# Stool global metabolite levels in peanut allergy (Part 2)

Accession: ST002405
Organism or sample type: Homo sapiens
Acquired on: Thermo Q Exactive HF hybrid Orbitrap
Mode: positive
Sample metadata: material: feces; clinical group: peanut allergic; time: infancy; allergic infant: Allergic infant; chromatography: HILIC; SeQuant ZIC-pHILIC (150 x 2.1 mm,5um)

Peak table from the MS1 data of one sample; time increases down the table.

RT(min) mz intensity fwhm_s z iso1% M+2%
9.95 492.220 1.4e5 17 - - -
9.98 190.071 1.1e6 14 - - -
9.98 146.182 1.1e6 18 - - -
9.98 351.125 5.3e5 34 - - -
9.98 107.877 1.6e5 15 - - -
9.98 77.753 1.4e5 19 - - -
10.00 190.072 1.0e6 16 - - -
10.00 292.101 5.0e5 16 - - -
10.00 265.102 4.5e5 11 - - -
10.00 145.569 3.7e5 15 - - -
10.00 225.037 3.4e5 6 - - -
10.00 96.222 3.1e5 6 - - -
10.00 145.875 3.1e5 17 - - -
10.00 107.875 3.0e5 6 - - -
10.00 70.693 1.6e5 12 - - -
10.00 107.873 1.5e5 6 - - -
10.03 146.054 9.3e5 17 - - -
10.03 308.135 8.9e5 27 - - -
10.03 145.731 8.6e5 16 - - -
10.03 172.067 7.2e5 15 - - -
10.03 231.144 6.4e5 18 - - -
10.03 283.121 3.8e5 6 - - -
10.03 146.145 3.8e5 18 - - -
10.06 149.125 3.8e5 21 - - -
10.06 384.148 3.1e5 22 - - -
10.06 197.091 2.9e5 5 - - -
10.06 240.145 2.8e5 10 - - -
10.08 328.113 6.6e5 18 - - -
10.08 214.082 5.6e5 14 - - -
10.08 231.146 4.9e5 21 - - -
10.08 292.104 4.0e5 18 - - -
10.08 178.107 3.0e5 8 - - -
10.08 296.133 3.0e5 19 - - -
10.08 203.103 2.9e5 11 - - -
10.08 276.126 2.8e5 18 - - -
10.08 70.066 2.6e5 7 - - -
10.08 168.049 2.6e5 8 - - -
10.08 297.106 2.6e5 12 - - -
10.08 130.087 2.3e5 7 - - -
10.08 384.152 2.2e5 25 - - -
